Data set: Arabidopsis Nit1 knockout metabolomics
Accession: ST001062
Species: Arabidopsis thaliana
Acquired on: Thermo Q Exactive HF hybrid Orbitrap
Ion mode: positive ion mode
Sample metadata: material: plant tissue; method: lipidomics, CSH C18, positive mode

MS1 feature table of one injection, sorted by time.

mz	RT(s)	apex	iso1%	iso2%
1059.845	184	5.7e5	48	-
600.417	184	2.7e6	-	-
796.551	184	1.0e6	52	13
918.662	184	7.8e5	108	-
150.354	184	7.0e5	-	-
491.353	184	4.9e5	-	-
533.281	184	1.5e6	39	-
181.122	184	1.1e6	12	-
467.280	184	5.3e5	-	-
1076.901	185	3.1e6	174	-
1084.232	185	5.5e5	150	-
311.237	185	3.3e6	21	-
352.394	185	2.3e6	26	-
780.527	185	1.1e6	49	16
131.163	185	9.3e5	-	-
1082.572	185	7.6e5	127	-
455.335	186	4.5e6	26	3
379.264	186	1.7e6	33	-
599.410	186	1.4e6	-	-
450.379	186	1.2e6	25	-
363.269	186	8.0e5	28	-
415.342	186	5.1e5	-	-
301.141	187	3.1e6	-	-
437.342	187	6.7e5	-	-
440.789	188	4.8e5	48	-
641.403	188	1.4e6	41	-
441.394	188	7.1e5	41	-
754.467	189	2.2e6	47	13
489.280	189	2.0e6	22	-
479.252	189	1.9e6	26	33
636.448	189	1.6e6	36	-
655.419	189	1.2e6	34	-
567.420	189	1.2e6	38	-
788.544	189	8.1e5	51	-
812.507	189	7.5e5	-	-
1060.347	189	7.4e5	-	-
424.301	189	6.7e5	-	-
140.068	189	6.3e5	-	-
1060.096	189	5.5e5	21	-
483.263	189	5.4e5	-	-
708.518	189	1.2e6	38	-
650.464	189	1.1e6	39	-
783.466	190	2.0e6	48	-
778.509	190	6.3e5	40	-
819.597	190	4.4e6	56	15
437.267	190	3.7e6	23	5
826.560	190	2.0e6	45	-
485.361	190	8.2e5	29	-
1148.672	190	8.1e5	223	-
786.529	190	7.0e5	46	-
265.253	190	5.4e5	-	-
844.497	191	8.1e5	34	-
567.442	191	5.6e5	-	-
826.521	191	2.5e6	42	12
849.453	191	5.3e5	-	-
852.576	192	2.3e6	47	15
787.494	192	1.6e6	39	-
822.566	192	1.3e6	52	11
359.316	192	9.7e5	-	-
803.493	192	8.3e5	-	-
428.789	192	5.1e5	45	-
600.418	192	3.9e6	-	-
919.163	192	2.5e6	69	-
828.494	192	2.1e6	-	-
599.411	192	1.6e6	-	-
150.354	192	8.5e5	-	-
385.311	192	8.0e5	-	-
833.449	192	7.0e5	-	-
407.368	192	6.5e5	38	-
523.361	192	6.5e5	38	-
150.357	192	5.8e5	-	-
491.353	192	5.7e5	-	-
855.430	192	4.9e5	-	-
666.471	193	3.5e6	40	-
310.311	193	2.2e6	21	-
688.453	193	1.2e6	30	-
722.477	193	9.3e5	49	-
818.530	193	5.6e5	56	-
796.549	194	3.8e6	51	-
301.141	194	2.2e6	22	-
413.267	194	1.4e6	25	-
366.264	194	6.5e5	-	-
425.378	194	6.1e5	36	-
565.404	194	5.5e5	51	-
848.581	194	2.9e6	50	17
830.555	194	2.3e6	61	14
806.457	194	1.6e6	46	11
436.342	194	1.5e6	29	-
441.797	194	1.4e6	60	-
820.550	194	1.2e6	49	-
433.799	194	9.5e5	67	-
478.390	194	8.8e5	-	-
922.579	194	8.2e5	52	11
410.778	194	7.5e5	47	-
975.566	194	6.5e5	42	-
181.122	195	2.3e6	10	-
783.466	195	1.5e6	-	-
190.620	195	1.3e6	-	-
190.625	195	8.2e5	-	-
811.497	195	6.5e5	54	-
190.870	195	5.8e5	-	-
281.165	195	4.9e5	-	-
812.544	195	3.3e6	40	13
527.337	195	8.7e5	33	-
778.510	195	5.4e5	49	-
786.528	195	5.2e5	-	-
794.534	195	3.2e6	44	-
829.508	195	2.4e6	47	17
810.528	195	1.2e6	47	-
298.311	195	1.0e6	-	-
159.031	195	7.7e5	-	-
1071.568	195	5.7e5	162	-
489.313	196	1.4e6	-	-
214.102	196	1.2e6	-	-
236.074	196	9.4e5	-	-
822.528	196	7.3e5	-	-
267.268	196	5.0e6	20	-
217.089	196	9.6e5	-	-
249.258	196	5.4e5	-	-
214.106	196	5.4e5	-	-
600.417	197	3.9e6	-	-
682.467	197	3.6e6	40	11
611.468	197	3.1e6	40	-
780.525	197	3.1e6	43	17
773.519	197	1.7e6	41	-
557.443	197	1.7e6	64	-
285.279	197	1.2e6	-	-
736.598	197	1.1e6	84	-
365.324	197	8.7e5	35	-
752.487	197	6.0e5	-	-
791.552	197	5.9e5	-	-
808.558	197	2.8e6	52	15
776.508	197	2.1e6	56	-
589.410	197	1.5e6	40	-
772.512	197	1.3e6	-	-
770.535	197	5.3e5	65	-
970.610	197	5.0e5	-	-
624.411	197	4.9e5	-	-
736.492	198	3.9e6	47	-
798.566	198	2.3e6	53	-
140.068	198	9.8e5	-	-
744.518	198	9.3e5	38	-
790.559	198	9.2e5	-	-
629.402	198	9.2e5	-	-
758.472	198	8.6e5	70	31
420.290	198	7.5e5	-	-
810.490	198	6.1e5	-	-
335.259	198	5.8e5	-	-
284.295	198	5.7e5	-	-
801.578	198	5.2e5	46	-
412.776	198	5.0e5	-	-
304.264	198	4.8e5	-	-
567.420	198	1.7e6	53	14
856.571	198	7.2e5	71	-
420.773	198	7.2e5	65	-
811.497	198	3.5e6	47	-
262.253	198	2.6e6	18	-
163.133	198	1.7e6	-	-
449.286	198	8.4e5	-	-
336.326	198	5.5e5	-	-
817.472	199	2.2e6	44	-
366.264	200	8.8e5	23	-
441.797	200	8.3e5	-	-
730.467	200	2.8e6	46	-
628.196	200	2.5e6	61	37
882.587	200	1.8e6	51	15
815.529	200	1.0e6	64	-
788.544	200	9.5e5	-	-
325.221	200	6.8e5	9	-
752.447	200	6.5e5	40	-
131.163	201	9.3e5	-	-
479.353	202	3.2e6	34	-
413.342	202	1.7e6	32	-
519.345	202	1.1e6	36	-
312.326	202	9.9e5	-	-
419.331	202	4.8e5	39	-
301.141	202	4.8e6	18	-
324.217	202	3.1e6	-	-
401.342	202	1.4e6	28	-
1007.556	202	8.1e5	55	-
583.394	202	9.0e5	40	-
298.311	202	6.4e5	-	-
447.384	202	6.2e5	-	-
799.568	203	7.3e5	-	-
815.564	203	5.5e5	31	-
686.476	203	5.1e5	40	-
824.543	203	4.9e5	49	-
840.540	204	1.6e6	52	14
854.592	204	1.5e6	54	16
214.080	204	1.2e6	-	-
765.456	204	7.1e5	54	23
584.421	204	5.6e5	-	-
681.496	204	5.0e5	46	-
776.508	205	7.4e5	34	-
830.510	205	8.6e5	65	-
846.514	205	6.1e5	50	-
851.470	205	6.0e5	52	-
794.532	206	9.5e5	50	-
312.326	206	5.6e5	-	-
924.594	206	5.3e5	41	-
582.406	206	5.0e5	-	-
205.086	206	4.9e6	-	-
772.550	206	4.7e6	47	-
784.557	206	1.9e6	55	-
730.467	206	1.8e6	-	-
442.804	206	1.4e6	52	-
462.343	206	1.1e6	-	-
434.807	206	8.4e5	69	-
133.101	206	4.9e5	-	-
533.415	207	4.5e6	43	12
137.854	207	3.8e6	-	-
459.362	207	3.5e6	34	-
788.544	207	3.2e6	31	11
549.411	207	2.9e6	50	-
137.857	207	2.5e6	-	-
345.258	207	2.5e6	33	-
307.242	207	2.3e6	24	-
796.549	207	2.1e6	58	-
429.316	207	1.7e6	35	-
138.104	207	1.6e6	-	-
175.148	207	1.3e6	-	-
138.108	207	1.1e6	-	-
471.363	207	1.0e6	51	-
1119.854	207	9.8e5	-	-
209.081	207	8.9e5	-	-
321.258	207	8.7e5	-	-
333.258	207	8.4e5	-	-
587.467	207	7.6e5	-	-
411.305	207	6.7e5	-	-
145.101	207	6.5e5	-	-
193.159	207	6.4e5	-	-
135.117	207	5.7e5	-	-
492.404	207	2.9e6	33	-
167.034	207	2.5e6	-	-
121.029	207	1.6e6	-	-
261.149	207	1.6e6	-	-
411.786	207	1.2e6	46	-
627.477	207	1.2e6	56	-
435.322	207	1.1e6	26	-
464.373	207	1.1e6	-	-
128.062	207	9.7e5	-	-
219.048	207	7.2e5	-	-
141.070	207	6.6e5	-	-
285.221	207	6.3e5	-	-
267.211	207	5.5e5	-	-
803.544	207	5.2e5	-	-
459.322	207	5.1e5	-	-
591.418	207	4.1e6	70	-
875.632	207	2.8e6	121	-
214.099	207	8.6e5	-	-
191.070	207	7.0e5	-	-
813.548	207	5.9e5	-	-
593.944	207	5.1e5	-	-
592.421	208	2.2e6	-	-
341.284	208	8.5e5	-	-
792.516	208	6.7e5	-	-
815.526	208	8.7e5	-	-
831.525	208	5.5e5	73	-
458.421	209	4.9e6	28	-
259.191	209	3.9e6	-	-
394.302	209	1.5e6	-	-
241.180	209	1.0e6	-	-
472.436	209	9.2e5	-	-
883.462	209	9.2e5	-	-
724.492	209	6.4e5	64	-
787.497	209	4.9e5	-	-
770.534	209	3.4e6	45	-
424.794	209	2.3e6	59	-
850.596	210	4.3e6	47	-
861.481	210	4.0e6	53	18
782.541	210	3.0e6	46	-
798.564	210	2.4e6	40	-
806.535	210	2.4e6	63	-
486.431	210	2.3e6	36	-
822.566	210	2.1e6	47	-
550.417	210	1.9e6	-	-
712.492	210	1.9e6	46	-
814.559	210	1.7e6	46	14
812.545	210	1.6e6	-	-
877.486	210	1.4e6	47	18
826.566	210	1.4e6	-	-
824.543	210	1.3e6	54	-
754.503	210	1.2e6	56	-
451.394	210	1.0e6	32	-
300.145	210	9.9e5	-	-
613.483	210	9.0e5	-	-
614.492	210	8.7e5	32	-
404.778	210	8.3e5	-	-
762.519	210	8.3e5	-	-
214.127	210	8.1e5	-	-
824.583	210	7.7e5	36	-
730.502	210	6.7e5	-	-
884.556	210	6.7e5	-	-
836.585	210	6.3e5	72	-
900.560	210	5.9e5	-	-
188.055	210	5.3e5	-	-
258.098	210	5.2e5	-	-
796.550	210	2.7e6	54	-
421.781	210	1.5e6	59	-
413.784	210	1.4e6	51	-
584.422	210	1.2e6	-	-
468.442	210	1.2e6	34	-
816.538	210	1.1e6	65	17
425.447	210	9.8e5	-	-
583.415	210	9.6e5	-	-
746.497	210	6.6e5	32	-
840.540	210	6.1e5	44	-
181.123	210	5.8e5	-	-
381.352	210	5.7e5	-	-
780.519	210	5.3e5	-	-
425.378	210	5.0e5	24	-
441.797	210	4.8e5	65	-
774.565	210	4.0e6	44	15
593.458	210	1.3e6	38	-
159.011	210	5.1e5	-	-
688.500	210	5.1e5	-	-
782.499	211	2.8e6	43	-
557.421	211	2.7e6	39	10
764.533	211	1.9e6	56	-
477.410	211	1.4e6	46	-
298.311	211	1.1e6	-	-
763.516	211	6.4e5	-	-
765.473	211	5.6e5	-	-
307.227	211	5.2e5	-	-
408.773	211	5.1e5	-	-
832.571	211	2.5e6	50	12
760.490	211	1.4e6	46	-
787.454	211	6.2e5	44	-
429.797	211	5.3e5	-	-
415.358	212	2.6e6	32	-
757.430	212	5.0e5	49	-
813.513	212	2.1e6	48	-
312.327	212	2.1e6	17	-
368.426	212	7.4e5	29	-
728.488	212	5.9e5	53	-
301.141	213	2.5e6	21	-
413.267	213	2.2e6	26	-
780.482	213	8.5e5	48	-
403.771	213	8.3e5	58	-
597.414	213	5.3e5	-	-
479.374	213	1.8e6	39	-
770.534	213	1.0e6	44	-
884.602	214	2.5e6	54	16
187.624	214	1.4e6	-	-
409.379	214	1.3e6	28	-
187.629	214	8.6e5	-	-
187.874	214	6.3e5	-	-
214.080	214	1.2e6	-	-
231.642	214	1.7e6	17	-
954.616	214	1.2e6	47	-
307.227	214	1.2e6	12	-
335.258	214	1.1e6	24	-
231.649	214	1.1e6	-	-
947.514	214	1.0e6	64	33
231.893	214	8.6e5	-	-
567.441	214	7.9e5	-	-
685.443	214	6.4e5	37	-
231.900	214	5.6e5	-	-
747.505	214	5.1e5	-	-
782.534	215	8.1e5	51	-
232.881	215	6.1e5	-	-
427.358	215	2.9e6	33	-
494.385	215	2.0e6	33	-
364.358	215	1.9e6	27	-
828.539	215	1.4e6	53	14
800.545	215	9.8e5	43	-
408.773	215	9.3e5	59	-
788.546	215	5.5e5	-	-
830.591	216	1.5e6	57	-
812.505	216	1.6e6	-	-
473.319	217	1.2e6	39	-
324.326	217	8.3e5	-	-
325.221	217	5.6e5	-	-
592.458	217	3.2e6	34	9
395.368	217	3.2e6	31	4
784.514	217	3.1e6	44	13
413.267	217	1.9e6	35	6
789.469	217	1.5e6	42	10
1171.837	217	1.4e6	87	35
791.564	217	6.0e5	-	-
597.413	218	4.4e6	42	8
774.565	218	3.2e6	48	12
842.555	218	3.1e6	51	11
845.504	218	2.4e6	51	14
595.473	218	1.8e6	46	-
694.503	218	1.6e6	40	-
840.546	218	1.3e6	41	-
463.379	218	9.8e5	-	-
567.421	218	7.8e5	-	-
796.548	218	7.7e5	51	-
437.346	218	5.8e5	12	-
806.508	218	3.9e6	47	16
708.461	218	2.6e6	46	9
811.464	218	9.5e5	44	19
730.442	218	6.0e5	31	-
228.105	218	5.2e5	-	-
324.217	219	2.6e6	-	-
826.597	219	2.1e6	48	-
430.805	219	1.2e6	52	-
732.482	219	6.3e5	45	-
